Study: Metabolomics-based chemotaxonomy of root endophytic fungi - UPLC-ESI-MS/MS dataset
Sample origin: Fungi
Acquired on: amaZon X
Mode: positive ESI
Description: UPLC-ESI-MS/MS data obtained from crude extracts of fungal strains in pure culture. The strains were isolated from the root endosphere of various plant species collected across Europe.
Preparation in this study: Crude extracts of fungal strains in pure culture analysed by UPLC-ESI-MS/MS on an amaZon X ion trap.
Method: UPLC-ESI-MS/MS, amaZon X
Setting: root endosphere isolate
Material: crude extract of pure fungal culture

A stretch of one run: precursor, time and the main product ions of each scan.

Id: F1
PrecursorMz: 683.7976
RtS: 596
mass: [244.0220, 257.0272, 286.8141, 331.0422, 390.9149, 418.9474, 419.9613, 435.0421, 469.9592, 557.0905, 558.1469, 597.2131, 598.2053, 599.2216, 599.9976, 617.3740, 666.3615, 667.4285]
y: [15, 14, 14, 12, 11, 40, 11, 38, 10, 31, 11, 100, 28, 14, 13, 12, 23, 15]

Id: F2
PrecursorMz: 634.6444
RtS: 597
mass: [216.9281, 234.9444, 270.9647, 291.0767, 292.0847, 309.8666, 316.3057, 316.9985, 410.9987, 423.0219, 485.9908, 491.0327, 529.2390, 553.0986, 587.5325, 615.9023, 617.2072, 618.2227]
y: [6, 9, 6, 16, 6, 6, 11, 8, 7, 9, 6, 10, 14, 8, 8, 6, 100, 87]

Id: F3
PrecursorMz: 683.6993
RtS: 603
mass: [357.9296, 375.0844, 400.8455, 435.0534, 551.1472, 557.0908, 559.2094, 581.9918, 597.1897, 601.0841, 602.0775, 623.2966, 654.2408, 664.2440, 666.2786, 666.4299, 667.3798, 668.8654]
y: [41, 42, 35, 37, 41, 100, 55, 40, 47, 77, 37, 45, 45, 95, 50, 52, 38, 35]

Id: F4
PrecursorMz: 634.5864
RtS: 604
mass: [220.8513, 292.9696, 385.1779, 408.1467, 422.0847, 425.1219, 427.4281, 459.0950, 466.9312, 491.0222, 550.7046, 552.0430, 596.2428, 615.2115, 616.5217, 617.3019, 618.1017, 626.3386]
y: [25, 18, 14, 13, 12, 13, 15, 12, 16, 23, 17, 26, 16, 20, 15, 100, 34, 16]

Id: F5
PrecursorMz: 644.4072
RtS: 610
mass: [325.9906, 363.0606, 376.9280, 420.9907, 421.1827, 436.3045, 458.9642, 460.0466, 482.1392, 522.1427, 545.1780, 600.1154, 606.8356, 608.1469, 611.8373, 627.0815, 627.4651, 628.1782]
y: [32, 30, 40, 44, 36, 49, 40, 69, 100, 43, 54, 37, 39, 37, 35, 45, 48, 37]

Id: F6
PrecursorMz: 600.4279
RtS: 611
mass: [192.9905, 211.9594, 278.8656, 283.0384, 315.0531, 316.9903, 318.0841, 352.1470, 380.0842, 411.9603, 414.9164, 436.0214, 470.9595, 496.9910, 521.8033, 553.8967, 581.4907, 583.2146]
y: [44, 34, 22, 31, 66, 21, 24, 20, 23, 15, 39, 19, 15, 19, 28, 100, 23, 33]

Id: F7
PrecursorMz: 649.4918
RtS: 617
mass: [304.0146, 346.9905, 437.0529, 448.9280, 454.1160, 481.3383, 517.3963, 530.3661, 531.9904, 546.0533, 561.3605, 562.8029, 564.4958, 589.3485, 600.3342, 602.4590, 613.6476, 631.2692]
y: [93, 33, 31, 38, 39, 68, 29, 32, 31, 40, 45, 50, 33, 37, 39, 35, 100, 49]

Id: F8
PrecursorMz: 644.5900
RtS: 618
mass: [300.9942, 308.9564, 334.9905, 426.1469, 494.3620, 525.2101, 564.0692, 565.1467, 575.3973, 583.3822, 592.3031, 610.2726, 623.7104, 626.2192, 627.1015, 627.3608, 627.9167, 628.3962]
y: [41, 23, 24, 30, 53, 22, 22, 22, 33, 30, 37, 30, 40, 36, 100, 64, 37, 36]

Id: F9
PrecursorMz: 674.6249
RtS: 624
mass: [268.8350, 335.9860, 349.9904, 352.9284, 353.9637, 375.0127, 377.0194, 401.1469, 411.0219, 448.9480, 521.2719, 530.8678, 549.2728, 589.2412, 592.6218, 593.1192, 594.3741, 637.1467]
y: [47, 35, 40, 60, 32, 24, 100, 41, 27, 38, 23, 34, 36, 23, 39, 42, 33, 28]

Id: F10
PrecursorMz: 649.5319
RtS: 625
mass: [215.0845, 275.9905, 305.0620, 313.2718, 339.0218, 351.8892, 352.9102, 355.0843, 357.8979, 476.8355, 490.9282, 523.1154, 551.9281, 569.4952, 603.9599, 630.1512, 631.1589, 643.9915]
y: [21, 26, 28, 35, 27, 28, 100, 26, 23, 22, 25, 22, 22, 25, 24, 29, 31, 39]

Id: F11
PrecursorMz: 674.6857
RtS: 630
mass: [210.0532, 217.9916, 282.8969, 438.0220, 448.9914, 489.7718, 514.2096, 535.1467, 535.3892, 591.0343, 594.1999, 603.9283, 612.7819, 616.1465, 620.9907, 646.3415, 649.0089, 657.0528]
y: [34, 41, 100, 66, 49, 31, 38, 46, 49, 40, 32, 84, 55, 30, 46, 33, 49, 32]

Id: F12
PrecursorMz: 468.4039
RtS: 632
mass: [177.8967, 215.1157, 227.0553, 240.1469, 281.1156, 311.1274, 312.0789, 313.0231, 327.1023, 328.0845, 368.2252, 369.0834, 409.1465, 420.8432, 421.0117, 450.0219, 450.8665, 451.1638]
y: [5, 6, 7, 9, 6, 25, 8, 7, 9, 13, 100, 28, 7, 6, 13, 6, 23, 9]
